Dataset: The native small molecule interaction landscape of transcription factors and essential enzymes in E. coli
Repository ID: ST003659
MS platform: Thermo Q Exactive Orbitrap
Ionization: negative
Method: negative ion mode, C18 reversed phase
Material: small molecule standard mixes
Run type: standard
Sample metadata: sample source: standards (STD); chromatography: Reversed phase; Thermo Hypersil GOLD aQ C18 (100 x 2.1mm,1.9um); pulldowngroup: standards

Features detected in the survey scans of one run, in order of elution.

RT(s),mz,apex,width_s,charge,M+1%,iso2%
393,409.163,5.5e4,83,-,-,-
393,581.443,5.5e4,11,-,-,-
393,226.985,5.3e4,57,-,-,-
393,561.157,4.6e4,13,-,-,-
393,365.137,4.6e4,39,-,-,-
393,471.199,4.3e4,7,-,-,-
393,157.086,4.1e4,91,-,-,-
393,563.306,3.7e4,10,-,-,-
393,487.253,3.5e4,13,-,-,-
393,551.306,3.5e4,15,-,-,-
393,169.086,3.4e4,64,-,-,-
394,425.401,9.6e4,9,-,-,-
394,677.520,7.6e4,11,-,-,-
394,505.119,7.6e4,9,-,-,-
394,355.321,7.5e4,24,-,-,-
394,495.405,6.3e4,74,-,-,-
394,453.298,6.2e4,54,-,-,-
394,719.109,5.7e4,9,-,-,-
394,377.272,5.6e4,48,-,-,-
394,579.123,5.4e4,7,-,-,-
394,505.187,5.2e4,7,-,-,-
394,557.135,5.0e4,9,-,-,-
394,429.339,4.6e4,33,-,-,-
394,266.151,4.4e4,81,-,-,-
394,441.189,4.3e4,10,-,-,-
394,443.242,4.1e4,29,-,-,-
394,549.326,3.7e4,12,-,-,-
394,300.262,3.6e4,17,-,-,-
394,191.107,3.5e4,8,-,-,-
395,457.257,1.2e5,32,-,-,-
395,523.436,6.9e4,46,-,-,-
395,529.266,4.5e4,78,-,-,-
395,517.153,4.4e4,7,-,-,-
395,399.238,3.7e4,34,-,-,-
395,321.174,3.7e4,23,-,-,-
395,325.200,3.6e4,15,-,-,-
395,483.368,3.3e4,13,-,-,-
396,386.317,5.3e4,43,-,-,-
397,479.410,8.9e4,20,-,-,-
397,657.139,5.6e4,14,-,-,-
397,299.222,3.8e4,22,-,-,-
398,407.292,1.2e5,46,1,33,33
398,479.192,9.7e4,10,-,-,-
398,422.283,7.6e4,54,-,-,-
398,497.457,4.9e4,9,-,-,-
398,417.224,4.3e4,6,-,-,-
398,387.275,4.0e4,11,-,-,-
398,547.179,4.0e4,5,-,-,-
398,205.598,3.9e4,5,-,-,-
398,505.425,3.4e4,7,-,-,-
398,163.075,3.0e4,7,-,-,-
399,385.296,1.0e5,76,-,-,-
399,367.321,8.6e4,23,-,-,-
399,395.228,6.4e4,9,-,-,-
399,467.205,4.0e4,48,-,-,-
399,656.827,3.3e4,15,-,-,-
399,365.181,3.2e4,12,-,-,-
400,415.322,1.1e5,17,-,-,-
400,418.324,1.0e5,54,-,-,-
400,391.288,9.1e4,48,-,-,-
400,511.400,4.8e4,20,-,-,-
400,493.389,4.1e4,25,-,-,-
401,416.324,1.2e5,51,-,-,-
401,243.946,4.0e4,20,-,-,-
401,469.282,3.9e4,10,-,-,-
401,285.170,3.6e4,15,-,-,-
401,535.311,3.5e4,10,-,-,-
401,471.239,3.4e4,16,-,-,-
402,439.415,1.0e5,13,1,36,-
402,426.909,6.2e4,73,-,-,-
402,469.389,5.6e4,47,-,-,-
402,271.191,3.8e4,21,-,-,-
402,294.953,3.6e4,8,-,-,-
402,442.265,3.5e4,11,-,-,-
403,369.337,4.7e4,12,-,-,-
403,414.889,4.6e4,15,-,-,-
403,525.416,3.6e4,15,-,-,-
403,574.823,3.4e4,7,-,-,-
405,374.916,5.4e4,75,-,-,-
405,311.150,4.2e4,25,-,-,-
405,353.269,4.2e4,22,-,-,-
405,503.320,3.5e4,19,-,-,-
405,385.259,3.1e4,6,-,-,-
407,495.442,8.1e4,22,-,-,-
407,399.202,6.5e4,172,-,-,-
407,515.247,3.4e4,8,-,-,-
407,440.382,3.4e4,9,-,-,-
407,299.113,3.2e4,5,-,-,-
407,191.107,3.0e4,5,-,-,-
407,337.236,1.1e5,12,-,-,-
407,567.462,6.6e4,49,-,-,-
407,511.436,6.0e4,47,-,-,-
407,223.028,4.0e4,6,-,-,-
407,312.298,3.9e4,11,-,-,-
407,420.921,3.8e4,16,-,-,-
407,519.281,3.5e4,7,-,-,-
407,307.264,3.5e4,6,-,-,-
409,433.332,4.4e4,10,-,-,-
409,287.055,3.1e4,10,-,-,-
410,510.890,6.3e4,24,-,-,-
410,284.931,4.0e4,19,-,-,-
410,257.175,3.9e4,23,-,-,-
411,360.913,5.7e4,28,-,-,-
412,436.299,4.0e4,22,-,-,-
412,276.948,3.9e4,14,-,-,-
412,369.283,3.6e4,9,-,-,-
412,427.379,3.3e4,6,-,-,-
413,526.868,1.2e5,65,-,-,-
413,594.856,6.4e4,54,-,-,-
413,507.441,6.1e4,20,-,-,-
413,576.863,5.6e4,63,-,-,-
413,419.228,4.6e4,20,-,-,-
413,424.911,4.0e4,23,-,-,-
414,400.332,6.1e4,42,-,-,-
414,577.483,4.7e4,12,-,-,-
414,445.207,4.0e4,31,-,-,-
414,594.163,3.5e4,11,-,-,-
415,463.308,8.7e4,56,-,-,-
415,524.476,3.7e4,8,-,-,-
415,535.275,3.2e4,6,-,-,-
415,183.065,3.0e4,13,-,-,-
416,453.287,6.9e4,39,-,-,-
416,383.353,6.1e4,46,-,-,-
416,391.233,4.1e4,8,-,-,-
416,533.456,4.1e4,8,-,-,-
416,357.228,3.3e4,14,-,-,-
417,442.903,1.1e5,62,-,-,-
417,467.446,1.0e5,11,-,-,-
417,300.902,6.2e4,46,-,-,-
417,288.952,4.0e4,5,-,-,-
417,299.113,3.7e4,7,-,-,-
417,157.086,3.6e4,18,-,-,-
417,527.182,3.4e4,7,-,-,-
417,377.300,3.1e4,7,-,-,-
418,543.283,9.2e4,66,1,32,-
418,365.182,3.9e4,6,-,-,-
418,396.910,3.9e4,15,-,-,-
418,486.897,3.3e4,6,-,-,-
419,451.415,1.1e5,17,-,-,-
419,459.222,5.2e4,24,-,-,-
419,255.339,3.7e4,7,-,-,-
420,373.294,5.6e4,48,-,-,-
421,482.304,1.3e5,38,-,-,-
421,405.285,9.6e4,53,-,-,-
421,533.417,7.1e4,11,-,-,-
421,471.273,5.9e4,36,-,-,-
421,563.232,5.5e4,65,-,-,-
421,387.310,5.3e4,35,-,-,-
421,215.128,4.4e4,27,-,-,-
421,239.067,4.2e4,24,-,-,-
421,500.286,3.6e4,6,-,-,-
422,337.272,1.1e5,14,-,-,-
422,523.472,9.5e4,27,-,-,-
422,433.316,9.3e4,53,-,-,-
422,431.193,8.7e4,8,-,-,-
422,521.200,8.5e4,12,-,-,-
422,463.415,7.9e4,15,-,-,-
422,565.483,7.2e4,30,-,-,-
422,449.311,6.4e4,41,-,-,-
422,327.217,5.6e4,166,-,-,-
422,285.206,4.9e4,27,-,-,-
422,208.921,4.7e4,92,-,-,-
423,368.241,1.2e5,11,-,-,-
423,471.180,1.1e5,12,-,-,-
423,355.285,1.0e5,50,-,-,-
423,543.179,9.5e4,10,-,-,-
423,383.189,9.4e4,11,-,-,-
423,200.096,7.8e4,10,-,-,-
423,545.184,7.7e4,12,-,-,-
423,651.486,7.4e4,8,-,-,-
423,379.251,7.2e4,10,-,-,-
423,657.503,7.2e4,7,-,-,-
423,415.249,7.0e4,9,-,-,-
423,611.166,6.8e4,7,-,-,-
423,407.280,6.3e4,73,-,-,-
423,685.169,6.1e4,10,-,-,-
423,625.503,5.9e4,8,-,-,-
423,679.153,5.8e4,6,-,-,-
423,547.272,5.6e4,47,-,-,-
423,397.223,5.2e4,32,-,-,-
423,223.028,4.8e4,19,-,-,-
423,515.320,4.7e4,53,-,-,-
423,303.144,4.1e4,16,-,-,-
423,301.201,3.5e4,6,-,-,-
423,509.313,3.4e4,11,-,-,-
424,467.409,1.2e5,17,-,-,-
424,453.213,1.0e5,11,-,-,-
424,479.321,7.7e4,66,-,-,-
424,539.167,6.5e4,9,3,84,-
424,595.493,6.4e4,40,-,-,-
424,329.270,6.2e4,14,-,-,-
424,537.452,6.2e4,48,-,-,-
424,365.137,5.2e4,53,-,-,-
424,437.275,4.1e4,19,-,-,-
424,271.155,4.1e4,35,-,-,-
424,318.163,3.9e4,13,-,-,-
424,533.295,3.8e4,6,-,-,-
425,521.456,1.1e5,19,1,44,-
425,589.187,8.0e4,11,-,-,-
425,577.248,5.2e4,55,-,-,-
